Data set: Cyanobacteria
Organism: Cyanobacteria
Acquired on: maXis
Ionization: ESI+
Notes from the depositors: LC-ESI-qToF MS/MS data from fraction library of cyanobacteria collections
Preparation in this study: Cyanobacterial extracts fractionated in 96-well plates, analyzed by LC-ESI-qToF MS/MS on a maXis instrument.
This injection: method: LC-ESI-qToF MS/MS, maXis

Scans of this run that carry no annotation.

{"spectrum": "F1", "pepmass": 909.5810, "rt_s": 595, "peakList": [[907.5151,3835],[906.5389,4886],[581.2065,4136],[547.3530,3910],[523.6047,4511],[498.9081,4136],[489.3612,3759],[364.0993,5114],[362.9435,4061],[343.1873,4061],[301.0985,3684],[254.0939,4438],[244.1370,3985],[226.9489,10000]]}

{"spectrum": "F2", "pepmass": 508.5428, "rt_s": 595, "peakList": [[480.3226,4310],[463.3725,6897],[441.3304,10000],[433.3516,7504],[404.3549,5517],[369.2538,5172],[343.2573,4310],[319.2219,4310],[303.2744,6207],[264.2046,4655],[172.1179,4828],[166.0874,5000],[150.1294,4398],[141.0515,4570]]}

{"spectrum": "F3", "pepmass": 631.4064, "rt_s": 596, "peakList": [[629.4688,4736],[629.3718,4538],[629.3380,4079],[627.5920,4538],[601.4344,4538],[430.9128,10000],[376.2114,6051],[375.2152,6051],[362.9240,7365],[362.2528,4277],[226.9528,7761],[215.1100,4013],[213.0809,3815],[158.9649,6051]]}

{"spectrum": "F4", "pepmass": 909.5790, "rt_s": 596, "peakList": [[625.3994,4615],[572.5049,5193],[555.2568,4615],[522.7112,4615],[517.0997,4615],[494.5569,4615],[432.0211,4905],[429.2961,6734],[362.9398,7211],[271.9867,4615],[265.9643,4713],[226.9495,10000],[224.0571,4520],[152.0810,5193]]}

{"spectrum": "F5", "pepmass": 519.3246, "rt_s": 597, "peakList": [[517.3830,10000],[517.3417,7884],[516.3972,8307],[486.3147,7182],[481.1775,7605],[476.9753,6902],[459.3908,6619],[340.1533,7605],[337.8565,7465],[245.1421,7321],[209.1064,6758],[161.1000,7884],[158.9667,7884],[122.0729,8735]]}

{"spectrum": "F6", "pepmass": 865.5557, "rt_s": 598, "peakList": [[862.6613,4669],[593.2761,10000],[505.3726,4857],[355.2654,5812],[346.2088,4382],[320.8627,4573],[270.9836,4952],[241.0815,5430],[221.1393,4382],[176.0686,5048],[175.1529,5526],[151.0914,5239],[135.1199,4765],[135.0859,5430]]}

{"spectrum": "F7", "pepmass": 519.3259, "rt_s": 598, "peakList": [[517.5181,5876],[517.3712,8877],[515.3459,5876],[501.3557,8750],[488.3263,8249],[485.2701,6377],[479.3594,5752],[473.2675,6751],[452.2865,6126],[430.3645,6628],[353.2817,5876],[270.3173,6377],[249.1424,6003],[195.0653,10000]]}

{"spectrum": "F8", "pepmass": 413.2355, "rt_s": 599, "peakList": [[411.4732,6624],[411.3388,1154],[411.2572,1971],[410.4752,10000],[410.3437,1012],[397.3452,1741],[393.3395,1190],[371.1636,1616],[363.2991,1084],[355.2562,2167],[302.1435,1279],[301.1426,1528],[172.1173,1545],[119.0866,1350]]}

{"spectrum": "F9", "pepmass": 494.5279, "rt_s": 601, "peakList": [[492.5467,8683],[492.3558,10000],[457.3460,5352],[455.1532,5757],[419.3578,5553],[385.2195,5454],[371.1820,5151],[357.1400,5454],[300.1532,5352],[226.9532,7169],[175.1352,5454],[172.9907,5553],[155.0790,5454],[66.0886,5958]]}

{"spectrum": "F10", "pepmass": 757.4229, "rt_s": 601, "peakList": [[755.4794,3205],[755.4547,2748],[667.4179,2787],[530.3210,2138],[447.2133,2061],[433.2112,2673],[432.2155,10000],[414.2078,5535],[413.2691,4616],[382.2342,2901],[307.1562,2291],[189.0173,2138],[178.1575,2327],[149.0611,2099]]}

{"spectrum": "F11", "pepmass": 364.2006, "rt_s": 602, "peakList": [[362.2298,2618],[361.2808,2993],[326.2087,3742],[306.2500,2298],[304.2549,2727],[301.2156,2298],[237.2200,2511],[235.1257,2618],[227.9481,2352],[226.9517,10000],[159.9604,4117],[158.9668,6362],[149.0221,2727],[146.1027,2673]]}

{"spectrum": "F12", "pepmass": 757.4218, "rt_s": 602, "peakList": [[755.5305,3665],[755.4581,5079],[739.4656,4137],[433.2272,4399],[432.2195,10000],[413.2629,4556],[399.2196,3559],[382.2468,4188],[355.2623,3089],[320.2603,4921],[318.1099,4137],[278.1195,3404],[266.1871,3404],[226.9500,3926]]}

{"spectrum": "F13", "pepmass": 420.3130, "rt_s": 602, "peakList": [[418.2724,8336],[417.1563,7501],[385.3560,7227],[356.2605,5695],[355.2546,7084],[313.2847,7084],[310.9579,5695],[305.2621,5695],[304.2757,9171],[303.2715,10000],[229.1000,6529],[226.9429,5557],[216.9238,5695],[149.0246,6667]]}

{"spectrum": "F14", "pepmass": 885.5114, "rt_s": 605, "peakList": [[610.2722,506],[609.2701,811],[497.3080,496],[496.3033,3967],[495.2992,10000],[494.5622,600],[414.2705,555],[413.2660,4219]]}

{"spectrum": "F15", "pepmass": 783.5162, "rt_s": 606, "peakList": [[783.5195,567],[456.3039,522],[423.6832,504],[415.2783,522],[414.2627,1719],[413.2663,4968],[403.2405,765],[395.2995,1035],[394.2976,2888],[393.2980,10000],[391.2849,477],[319.1575,477],[301.1385,693],[300.0013,585]]}

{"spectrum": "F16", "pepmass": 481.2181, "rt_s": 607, "peakList": [[415.2726,898],[414.2696,2756],[413.2665,10000]]}

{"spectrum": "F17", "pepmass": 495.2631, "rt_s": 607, "peakList": [[492.2464,3476],[455.3312,3331],[425.1834,3186],[414.2717,4563],[413.2660,4924],[413.2260,3694],[362.9280,4418],[297.0314,4637],[241.1307,3549],[226.9482,10000],[217.1015,3115],[158.9680,4057],[120.9850,3041],[108.0818,4347]]}

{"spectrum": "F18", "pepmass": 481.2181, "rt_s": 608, "peakList": [[414.2693,3228],[413.2664,10000]]}

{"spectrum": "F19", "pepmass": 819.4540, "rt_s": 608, "peakList": [[432.2443,489],[431.2400,1003],[430.2422,3169],[429.2399,10000],[413.2661,797]]}

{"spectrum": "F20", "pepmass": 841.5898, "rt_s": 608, "peakList": [[566.8788,400],[456.2738,656],[453.3716,538],[453.3331,859],[452.3769,1371],[451.3739,3123],[450.3535,682],[415.2695,427],[414.2679,3215],[413.2656,10000],[301.1443,801],[226.9547,1142]]}

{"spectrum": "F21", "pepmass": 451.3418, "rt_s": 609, "peakList": [[449.3506,443],[414.2719,1843],[413.3390,461],[413.2660,10000],[301.1424,426]]}

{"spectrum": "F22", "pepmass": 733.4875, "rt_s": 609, "peakList": [[731.5123,4095],[731.4598,5624],[729.4644,4928],[712.4625,3333],[701.5123,3609],[681.8961,3333],[566.8813,3749],[529.0014,3679],[450.4785,3957],[413.2662,10000],[394.2048,3749],[226.9547,5416],[179.0719,3541],[128.0708,3887]]}

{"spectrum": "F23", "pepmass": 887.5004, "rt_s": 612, "peakList": [[883.6414,1161],[685.4767,1533],[610.2711,1564],[609.2693,10000],[608.2618,2941],[592.2629,1719],[591.3128,1192],[591.2657,2973],[559.2315,1857],[550.2617,1424],[549.2438,2555],[531.2357,1316],[515.2629,1238],[494.5641,1424]]}

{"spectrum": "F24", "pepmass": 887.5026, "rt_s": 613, "peakList": [[821.6010,1172],[610.2696,4742],[609.2667,10000],[608.2564,2326],[592.2595,1373],[591.2573,2088],[559.2322,1685],[549.2513,3700],[548.2298,1574],[532.2396,1886],[521.2418,1410],[493.5753,1117],[413.2663,1923],[226.9518,2105]]}

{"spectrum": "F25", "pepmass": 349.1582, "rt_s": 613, "peakList": [[347.2526,8146],[347.1707,10000],[347.1259,4628],[331.3054,7037],[282.9483,7591],[199.1157,7402],[197.2029,7774],[119.0906,7963]]}

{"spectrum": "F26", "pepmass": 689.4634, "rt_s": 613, "peakList": [[687.4275,7079],[687.3662,10000],[621.4240,8304],[527.4010,7387],[430.9290,7689],[423.2978,7997],[359.2366,8304],[305.1296,7079],[290.1553,7538],[267.1419,8612],[243.9401,7230],[230.1096,7538],[168.0594,8153],[150.0925,7230]]}

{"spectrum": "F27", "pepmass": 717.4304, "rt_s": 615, "peakList": [[715.4786,1004],[715.4309,944],[713.4401,974],[649.7969,898],[447.9003,1632],[430.9149,838],[393.2169,1183],[392.2219,10000],[382.2343,868],[358.2299,1004],[341.3093,868],[311.1785,838],[240.1119,944],[226.9507,2770]]}

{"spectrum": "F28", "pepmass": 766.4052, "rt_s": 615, "peakList": [[764.4987,3386],[763.5014,2548],[566.8782,2092],[442.2008,2548],[441.1982,10000],[430.9148,1901],[407.2132,2205],[403.2225,2092],[391.2067,1978],[357.2445,1826],[320.2350,1864],[226.9532,2966],[189.0744,1901],[158.9666,1826]]}

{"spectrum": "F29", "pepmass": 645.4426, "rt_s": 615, "peakList": [[643.4346,5556],[643.0037,4963],[631.6168,4075],[630.6166,4296],[516.1624,3777],[400.9088,3703],[347.1747,3925],[333.2737,10000],[319.1962,3629],[207.0969,3925],[178.1280,3925],[158.9667,3408],[150.1461,3556],[125.1361,3777]]}

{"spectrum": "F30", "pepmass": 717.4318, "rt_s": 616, "peakList": [[715.4763,2801],[714.4649,1162],[447.9069,1847],[431.9130,909],[430.9100,998],[393.2241,2473],[392.2224,10000],[382.2411,1833],[374.2164,1014],[359.2344,1073],[358.2332,2816],[336.2643,2041],[301.1879,849],[226.9511,2370]]}

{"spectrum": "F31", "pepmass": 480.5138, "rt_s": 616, "peakList": [[478.2862,5249],[461.3752,4545],[442.7679,5249],[441.2978,10000],[440.1511,4341],[436.3277,4444],[401.3395,4545],[324.2460,4545],[284.3123,4545],[270.3161,4847],[256.3056,8281],[228.2666,5757],[183.0125,5148],[180.1866,4847]]}

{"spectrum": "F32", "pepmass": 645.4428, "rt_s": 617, "peakList": [[643.4192,4342],[643.3788,4512],[643.3219,2800],[642.9244,4855],[631.6080,3315],[630.6177,10000],[334.3073,2800],[333.2753,6055],[319.2285,3257],[262.2506,4342],[250.1700,3257],[226.9473,4400],[220.9379,2856],[180.0745,3027]]}

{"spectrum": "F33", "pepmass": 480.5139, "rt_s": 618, "peakList": [[478.3604,5794],[441.2891,10000],[440.7307,7837],[416.2661,5340],[413.2192,5794],[397.1688,5340],[343.2583,5455],[279.2024,6134],[263.8902,5115],[261.1277,5794],[248.1378,5340],[197.1357,5569],[141.0605,7383],[123.1145,5225]]}

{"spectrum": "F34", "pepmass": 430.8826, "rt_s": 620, "peakList": [[429.3697,1466],[429.3230,2471],[429.1795,905],[428.2836,2213],[411.3581,2156],[385.3442,1006],[362.9237,1207],[311.2950,1566],[240.2263,905],[227.9536,920],[226.9522,10000],[158.9664,2313],[157.1047,876],[121.1053,963]]}

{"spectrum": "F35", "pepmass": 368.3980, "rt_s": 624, "peakList": [[366.3264,5787],[366.2635,5655],[365.1280,5000],[313.1822,10000],[301.2090,6181],[291.2272,5526],[269.2499,6972],[258.8630,5261],[257.1118,9867],[236.1423,5920],[197.1023,4867],[170.1169,5261],[119.1210,5261]]}

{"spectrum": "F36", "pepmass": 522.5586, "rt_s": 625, "peakList": [[520.8745,2500],[520.5773,10000],[519.5588,3683],[519.4362,2412],[519.3741,2281],[519.3259,2588],[476.3102,2719],[455.2520,3946],[337.8781,2456],[320.8621,2456],[275.1288,2369],[270.3184,3683],[196.1122,2456],[123.0860,2982]]}

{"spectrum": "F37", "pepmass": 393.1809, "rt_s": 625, "peakList": [[391.3839,7269],[391.2722,6058],[390.1747,7269],[372.1991,5606],[355.1347,6516],[277.2979,8939],[276.2917,6359],[274.1826,5606],[251.0487,6209],[175.0745,6667],[157.0898,6516],[149.0214,10000],[147.1168,8029],[119.0842,6359]]}

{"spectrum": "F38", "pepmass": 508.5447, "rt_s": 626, "peakList": [[506.4259,7958],[506.3516,6021],[499.3511,6326],[471.1014,10000],[464.3827,5920],[463.3758,6636],[446.2108,6226],[439.1622,6837],[357.1616,5820],[329.1973,6226],[303.2577,7858],[240.9696,6226],[239.9577,6021],[226.9558,6431]]}

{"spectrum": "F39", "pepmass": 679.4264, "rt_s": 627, "peakList": [[677.5773,4573],[677.4641,10000],[676.3584,5503],[613.4312,4652],[519.3573,9070],[519.2856,5117],[518.3929,5734],[490.3228,5193],[309.1881,4573],[301.2150,4728],[268.9724,4342],[238.1490,4652],[224.1518,4187],[131.0486,4497]]}

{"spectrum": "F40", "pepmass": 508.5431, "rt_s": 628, "peakList": [[505.3407,7536],[488.3299,4922],[467.2035,5616],[459.2946,4462],[441.2995,10000],[439.2414,6461],[409.7878,4462],[371.1647,6078],[305.1739,4306],[249.1756,4306],[226.9498,5075],[215.1468,5075],[155.0659,4231],[103.0540,4847]]}

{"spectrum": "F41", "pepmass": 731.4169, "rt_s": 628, "peakList": [[729.4626,1617],[729.0394,1223],[728.5239,1538],[728.4620,1578],[727.4521,1716],[714.4707,1361],[418.2633,2130],[417.2608,10000],[392.2232,1301],[362.9329,2031],[361.1974,4851],[322.2130,1183],[226.9507,3650],[143.0877,1203]]}

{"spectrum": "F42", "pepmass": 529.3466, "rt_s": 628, "peakList": [[527.3995,10000],[526.5454,5092],[526.2818,4722],[488.3468,4628],[485.2948,4906],[466.3538,4814],[432.2794,5183],[375.1975,6203],[323.1601,4628],[311.7148,4444],[226.9490,6295],[222.1511,4536],[169.0508,4628],[141.0885,5464]]}

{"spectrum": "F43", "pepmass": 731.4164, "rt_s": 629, "peakList": [[729.4741,1050],[728.4631,2855],[727.4532,1990],[529.3517,1068],[441.2948,1566],[418.2559,1013],[417.2595,4106],[362.1949,2358],[361.1991,10000],[289.3042,1290],[275.1620,1639],[226.9538,1713],[195.0595,995],[185.0899,995]]}

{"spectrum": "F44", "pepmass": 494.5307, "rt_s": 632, "peakList": [[492.5467,1561],[477.3219,1184],[333.3110,1385],[307.2881,1184],[296.2190,1209],[294.9411,1561],[293.2134,1134],[289.9114,1310],[285.2957,1285],[258.1561,1310],[256.3054,1134],[226.9518,10000],[196.1092,1209],[172.1201,1435]]}

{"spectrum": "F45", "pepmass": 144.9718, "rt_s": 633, "peakList": [[139.9757,637],[133.9583,3792],[132.9652,637],[131.9617,10000],[130.0599,550],[123.9642,3416],[121.9649,7222],[117.9556,507],[116.0575,579],[105.9537,2446],[103.9555,6021]]}

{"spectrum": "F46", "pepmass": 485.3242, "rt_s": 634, "peakList": [[483.3474,5570],[483.2760,2237],[483.2218,2277],[482.8064,2115],[482.5587,2399],[482.5295,3131],[482.2672,5084],[443.3014,6914],[442.2999,5814],[441.2945,10000],[421.3401,2277],[197.9751,2196],[158.9581,2032],[117.0931,1992]]}

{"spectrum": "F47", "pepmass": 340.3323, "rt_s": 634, "peakList": [[338.3348,9147],[338.2404,8297],[338.2001,8720],[338.1635,8509],[327.1833,8931],[326.1872,8720],[293.1219,8082],[273.1098,7444],[271.0227,9784],[256.1880,7444],[219.8776,10000],[184.8879,8082],[135.0025,8931]]}

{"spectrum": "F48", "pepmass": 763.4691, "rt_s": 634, "peakList": [[761.5132,2433],[761.4717,4440],[531.4532,3437],[502.8661,2009],[452.2799,2239],[441.3149,2277],[439.2666,2895],[438.2626,10000],[430.9116,3088],[404.2753,4132],[381.3011,2085],[362.2284,2201],[360.2345,2626],[301.2146,2277]]}

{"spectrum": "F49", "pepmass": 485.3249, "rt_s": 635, "peakList": [[483.3524,1011],[482.5575,822],[482.2641,1185],[443.3037,1233],[442.2988,5829],[441.2973,10000],[440.2593,932],[422.3529,964],[419.3531,790],[265.9680,964],[227.0716,806],[200.9560,837],[175.0138,1675],[123.0771,790]]}

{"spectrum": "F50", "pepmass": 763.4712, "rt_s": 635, "peakList": [[761.5507,2491],[761.4828,2189],[760.5082,2189],[760.4495,3209],[759.4376,3585],[439.2715,6791],[438.2648,10000],[427.3004,2264],[404.2800,2945],[360.2327,2529],[352.8915,2643],[343.2294,2303],[226.9528,5512],[158.9656,2303]]}

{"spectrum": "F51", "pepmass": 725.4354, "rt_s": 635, "peakList": [[723.5287,4436],[721.5063,2460],[721.4437,2380],[686.4378,2340],[685.4348,5000],[659.4865,2178],[529.3436,2340],[485.3884,2178],[408.3043,2138],[401.2236,2500],[400.2264,10000],[320.2564,3024],[311.2664,2340],[211.0611,2904]]}

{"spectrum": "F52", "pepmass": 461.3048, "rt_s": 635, "peakList": [[458.3351,4242],[445.3682,8030],[444.3178,4848],[396.1706,3788],[393.2094,10000],[381.1646,3561],[298.1672,4093],[253.2030,3561],[226.9507,4925],[203.1024,3636],[191.1098,3863],[161.1325,3713],[124.0879,3487],[107.9007,3940]]}

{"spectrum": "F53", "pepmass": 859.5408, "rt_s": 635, "peakList": [[859.5328,1504],[857.6880,404],[443.2976,941],[442.3007,3777],[441.2980,10000],[437.3298,590],[315.1573,603],[226.9545,557],[158.9632,596]]}

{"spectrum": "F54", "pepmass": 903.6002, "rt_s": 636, "peakList": [[634.8685,1093],[605.2730,989],[487.3653,2024],[486.3615,2747],[485.3599,10000],[469.2887,960],[466.5344,1063],[444.3137,1152],[442.3022,1492],[441.2995,5601],[362.9256,2083],[270.9783,886],[226.9496,4534],[158.9671,1772]]}

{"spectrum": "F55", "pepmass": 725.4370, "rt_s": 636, "peakList": [[723.4417,3364],[722.4978,5207],[721.4513,2950],[617.4019,2673],[543.3408,2627],[461.3352,2443],[401.2333,3595],[400.2253,10000],[398.2567,2627],[383.2418,2673],[382.2363,4379],[366.2417,4379],[158.9599,3411],[132.0890,2535]]}

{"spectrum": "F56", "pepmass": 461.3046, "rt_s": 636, "peakList": [[458.3300,6542],[445.3691,6045],[444.3339,8513],[443.3293,7404],[430.2799,5429],[419.7717,6665],[419.3165,5922],[416.1964,5922],[261.1497,5552],[226.9609,6045],[167.0727,6665],[165.0882,10000],[149.0993,6665],[127.1460,5675]]}

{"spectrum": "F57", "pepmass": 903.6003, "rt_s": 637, "peakList": [[901.5714,1526],[770.8494,1885],[634.8684,857],[613.2317,810],[522.6132,795],[498.9013,1184],[487.3693,934],[486.3592,2727],[485.3571,10000],[461.3341,1309],[442.2982,2196],[441.2975,4797],[226.9515,4221],[158.9655,841]]}

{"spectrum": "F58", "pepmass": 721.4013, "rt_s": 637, "peakList": [[640.4957,8173],[583.8810,6151],[453.2464,7016],[451.3266,5576],[447.9098,7405],[430.9191,5481],[362.9141,6346],[361.2181,5576],[356.1428,5481],[348.2522,7016],[305.1721,5384],[305.1306,5384],[229.9793,5289],[158.9611,10000]]}

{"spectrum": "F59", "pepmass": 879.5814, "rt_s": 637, "peakList": [[511.1562,1296],[471.1040,2834],[465.3350,1130],[462.3391,4575],[461.3356,10000],[459.2696,1185],[458.2815,1444],[457.3568,1333],[457.2615,2944],[442.3080,1204],[441.2950,5425],[362.9154,1315],[226.9474,3372],[200.9482,1537]]}

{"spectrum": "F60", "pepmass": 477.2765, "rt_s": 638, "peakList": [[475.3420,10000],[475.3012,8400],[475.2191,5097],[475.0920,9721],[474.8289,4718],[474.3608,5378],[474.1057,5191],[392.2746,4812],[339.1690,4718],[337.1472,5851],[259.1217,4530],[243.9400,4812],[196.9995,7268],[121.0677,7171]]}

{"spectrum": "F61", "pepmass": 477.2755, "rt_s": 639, "peakList": [[475.4150,4287],[475.3800,8018],[475.3063,6111],[475.0942,6826],[474.1115,3731],[456.4859,4129],[409.3097,3889],[337.1496,10000],[327.0603,3970],[307.2915,4129],[259.1799,3889],[256.2957,3731],[135.0023,3731],[107.0859,4287]]}

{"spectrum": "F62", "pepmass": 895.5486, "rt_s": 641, "peakList": [[893.7186,1217],[634.8581,1237],[481.5542,2292],[481.3303,1542],[480.5461,4097],[477.3073,2474],[443.2982,1420],[442.3018,2739],[441.2967,10000],[338.1530,1785],[281.0071,1237],[226.9499,2656],[222.1339,1177],[158.9652,1217]]}

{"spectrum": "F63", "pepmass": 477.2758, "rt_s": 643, "peakList": [[475.3694,2090],[475.2566,1952],[474.3148,1884],[474.2660,1781],[474.1005,4281],[459.2882,1850],[441.2971,1815],[435.3184,2192],[407.3564,1815],[337.1549,10000],[243.9377,1713],[232.1242,1986],[196.9971,2843],[172.1176,3221]]}

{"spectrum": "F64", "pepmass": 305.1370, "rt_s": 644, "peakList": [[303.2319,4690],[303.1643,10000],[303.1313,7033],[303.1034,9507],[262.0194,4690],[254.2204,5183],[137.0886,5060],[91.0609,6293]]}

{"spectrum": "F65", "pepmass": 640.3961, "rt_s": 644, "peakList": [[638.8239,4911],[638.7490,5089],[638.5142,7411],[638.4550,9108],[638.4404,10000],[637.4020,6162],[607.4045,5089],[573.3995,5892],[569.3143,5178],[502.4019,5089],[283.2629,7589],[243.9489,5000],[224.1373,5446],[133.0837,5268]]}

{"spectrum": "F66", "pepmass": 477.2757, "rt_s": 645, "peakList": [[475.4189,1946],[475.2941,1995],[475.1054,4066],[474.8160,2694],[474.3523,1322],[474.1077,2220],[443.7392,1272],[338.1548,2020],[337.1531,10000],[317.2124,1297],[196.9973,1322],[173.1186,1322],[149.0268,1272],[133.0859,1347]]}

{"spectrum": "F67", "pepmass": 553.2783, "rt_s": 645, "peakList": [[551.7124,995],[551.4181,1547],[551.3522,4456],[550.6273,3706],[519.3418,3706],[518.3439,5146],[517.3408,10000],[505.4429,1348],[485.3594,3093],[481.3604,950],[474.3952,1057],[465.2432,965],[441.2883,1026],[225.1688,1348]]}

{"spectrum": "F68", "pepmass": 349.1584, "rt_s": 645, "peakList": [[347.2502,10000],[347.1730,6780],[347.1229,3305],[333.2166,4069],[307.8988,3051],[283.1893,2966],[281.1774,3390],[279.1161,3390],[211.1651,4154],[190.1127,3984],[160.1289,3559],[158.9653,4154],[86.9521,3559]]}

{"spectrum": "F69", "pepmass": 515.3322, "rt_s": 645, "peakList": [[513.4124,1186],[513.3026,526],[513.2514,565],[478.3143,2090],[477.3106,10000],[471.1088,550],[441.2931,825],[392.4175,487],[337.1524,715],[298.9647,518],[243.9416,534],[226.9495,1116],[196.9935,503],[172.1149,487]]}

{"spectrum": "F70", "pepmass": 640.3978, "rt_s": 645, "peakList": [[638.5129,10000],[637.9335,2548],[637.4298,6105],[632.2229,2643],[605.3632,3077],[500.3745,2739],[371.1593,2597],[357.2758,3123],[299.1608,2451],[283.2623,4086],[264.1878,2451],[185.1393,2739],[185.1204,2500],[149.0972,3028]]}

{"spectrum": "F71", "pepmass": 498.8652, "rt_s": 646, "peakList": [[497.3592,1448],[497.3105,1552],[459.3318,3171],[456.3223,1724],[455.3188,3794],[363.9334,1982],[362.9322,1672],[315.1732,2776],[294.9358,1707],[227.9493,1000],[226.9518,5571],[176.0186,2103],[175.0162,10000],[158.9642,2086]]}

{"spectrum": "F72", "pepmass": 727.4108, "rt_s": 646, "peakList": [[724.4826,6327],[683.4465,7451],[661.4902,5817],[661.3604,5817],[571.4011,6634],[531.3798,10000],[443.2574,6228],[357.2814,6228],[352.2421,5817],[322.2176,6941],[305.1644,7248],[278.1000,6020],[243.9468,6431],[174.0954,6228]]}

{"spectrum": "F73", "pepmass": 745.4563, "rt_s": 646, "peakList": [[743.4556,1681],[727.4853,1704],[659.4372,1838],[576.3893,2242],[540.8910,1524],[442.3024,1457],[432.2789,3159],[431.2766,10000],[392.2220,9121],[362.2019,1816],[361.1954,4147],[358.2408,2152],[265.9723,1569],[182.0538,1547]]}

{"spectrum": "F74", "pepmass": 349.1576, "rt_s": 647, "peakList": [[347.3190,10000],[347.2602,3549],[347.2105,4624],[347.1695,5163],[347.1338,5053],[331.2615,5269],[309.1215,3979],[226.9514,4408],[218.1722,4301],[165.1063,3872],[160.1287,4085]]}

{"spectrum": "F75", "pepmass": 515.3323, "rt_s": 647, "peakList": [[513.4489,837],[513.3987,947],[513.3619,716],[513.3091,782],[512.3270,573],[485.2957,573],[478.3126,2600],[477.3089,10000],[474.1102,870],[471.3322,562],[311.9303,1068],[243.9405,1509],[226.9489,2015],[141.1668,639]]}

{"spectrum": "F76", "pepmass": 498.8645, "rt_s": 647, "peakList": [[497.2924,969],[496.5706,1735],[495.5620,1582],[495.3488,952],[457.3307,1174],[455.3239,3589],[441.3029,1735],[362.9248,1462],[315.1718,4031],[226.9510,5562],[187.0416,952],[175.0145,10000],[160.9732,936],[158.9683,1241]]}

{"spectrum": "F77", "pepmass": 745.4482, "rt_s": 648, "peakList": [[743.4999,2145],[743.4031,1971],[742.5161,2493],[431.2765,2407],[392.2199,6497],[389.2750,1565],[362.1989,3913],[361.1967,10000],[351.1230,1507],[336.8438,1478],[320.8560,1653],[306.2534,1507],[238.1431,1450],[226.9521,2928]]}

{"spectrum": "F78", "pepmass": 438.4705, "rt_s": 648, "peakList": [[435.3234,6058],[419.3776,6818],[414.7742,8332],[371.1598,6664],[369.2531,10000],[300.9710,6818],[273.0635,7270],[271.1469,5909],[257.3066,6058],[255.8439,6058],[226.9518,7577],[139.0922,6212],[128.1182,6967],[126.0905,7420]]}

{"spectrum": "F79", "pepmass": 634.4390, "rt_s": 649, "peakList": [[616.4771,2629],[431.9220,2686],[430.9178,3402],[366.2071,2601],[362.9254,3058],[324.1989,4258],[308.1679,2487],[294.1502,4658],[290.2117,4545],[226.9519,8288],[194.0979,2572],[180.0856,10000],[166.0690,4087],[158.9634,3601]]}

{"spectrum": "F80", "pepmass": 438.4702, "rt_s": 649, "peakList": [[372.9561,6153],[367.3600,5383],[350.7733,4617],[342.1634,5055],[315.1602,7034],[306.9019,4617],[248.2451,4723],[244.0686,4396],[242.2814,10000],[214.2500,4396],[167.0889,5055],[158.9983,5272],[149.0223,5715],[109.0988,4506]]}

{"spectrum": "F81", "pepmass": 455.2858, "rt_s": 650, "peakList": [[453.3719,3437],[453.3261,3333],[453.2914,10000],[452.7119,2656],[413.2650,7706],[385.1941,2656],[331.2229,2500],[254.2494,2604],[225.1246,2500],[175.0167,8226],[172.1153,2500],[143.0694,2916],[142.8696,2864],[114.0922,2552]]}

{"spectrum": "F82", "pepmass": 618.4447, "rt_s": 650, "peakList": [[616.4214,5827],[615.4575,8438],[600.4737,4607],[572.4384,4695],[551.3646,6261],[493.3397,5305],[456.4830,5305],[324.1939,10000],[306.1859,4958],[291.1328,4607],[229.1996,4870],[181.1148,4524],[97.0982,4607],[66.0709,5652]]}

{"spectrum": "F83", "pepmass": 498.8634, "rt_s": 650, "peakList": [[497.3292,1733],[497.2796,1471],[495.5668,2067],[456.3234,3047],[455.3282,6006],[452.3676,1733],[441.2983,1138],[430.9135,1576],[362.9288,4465],[315.1743,1962],[294.9414,1664],[226.9520,6812],[175.0156,10000],[158.9644,3135]]}

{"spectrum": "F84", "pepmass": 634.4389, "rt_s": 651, "peakList": [[498.8973,3342],[434.2683,2790],[430.9126,5124],[380.1602,2940],[366.2072,4120],[362.9263,5804],[324.2025,3468],[304.2260,3944],[226.9519,4172],[194.0987,3192],[182.0771,3140],[180.0858,10000],[166.0677,7464],[158.9653,3192]]}

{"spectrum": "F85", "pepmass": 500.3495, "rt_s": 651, "peakList": [[457.3585,1224],[456.3259,1534],[455.3285,2776],[454.3785,1000],[362.9313,2190],[315.1726,5034],[305.1501,966],[261.2310,1104],[228.9946,1000],[226.9528,7827],[184.8960,1104],[176.0235,1293],[175.0159,10000],[158.9670,2156]]}

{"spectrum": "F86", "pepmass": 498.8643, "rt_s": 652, "peakList": [[496.3279,1714],[496.2218,956],[457.3170,989],[457.1365,1466],[456.3169,3640],[455.3151,4084],[430.9111,972],[362.9210,3394],[315.1793,1945],[294.9380,2141],[226.9509,5435],[175.0154,10000],[158.9640,1598],[133.8558,1038]]}

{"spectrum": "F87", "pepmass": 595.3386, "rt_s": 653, "peakList": [[593.4462,9415],[593.4072,10000],[525.2894,9708],[469.3272,7500],[376.2744,7208],[311.2591,7646],[292.2295,7796],[264.1359,8239],[252.8746,7354],[189.0880,7942],[177.1124,7500],[173.0786,8381],[155.0663,7058],[130.1574,7208]]}

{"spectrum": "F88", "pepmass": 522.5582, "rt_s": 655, "peakList": [[520.4114,7252],[519.3951,5770],[479.5420,2691],[479.3127,2748],[456.3114,3571],[455.3092,10000],[271.3129,3847],[270.3145,2748],[185.1386,3626],[166.0693,3022],[130.1599,2803],[122.0992,3186],[108.0787,2803],[60.0283,3680]]}

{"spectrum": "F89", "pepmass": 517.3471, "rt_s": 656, "peakList": [[515.4355,3370],[514.3907,2179],[478.3112,7005],[477.3074,10000],[474.1162,1569],[471.3344,1627],[469.3646,1569],[441.2935,1947],[391.2412,3807],[362.9185,1598],[261.1282,1511],[226.9516,1831],[175.0772,1511],[116.0555,1976]]}

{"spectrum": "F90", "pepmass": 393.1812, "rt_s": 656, "peakList": [[391.2705,6841],[390.2416,7020],[359.1843,6490],[325.0850,7722],[306.8946,6490],[262.8414,6669],[252.1723,9470],[221.1539,9119],[196.1485,7543],[172.1177,7543],[167.0347,10000],[149.0248,7192],[129.9852,8245],[109.1008,9119]]}

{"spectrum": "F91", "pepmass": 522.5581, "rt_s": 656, "peakList": [[520.5742,4102],[520.4222,3466],[520.3651,2857],[519.5628,1799],[519.3417,1667],[478.3517,1985],[455.3118,10000],[442.3094,2567],[420.0461,1747],[410.7846,1667],[320.8728,3413],[270.3096,2302],[252.8750,2249],[177.0543,1694]]}
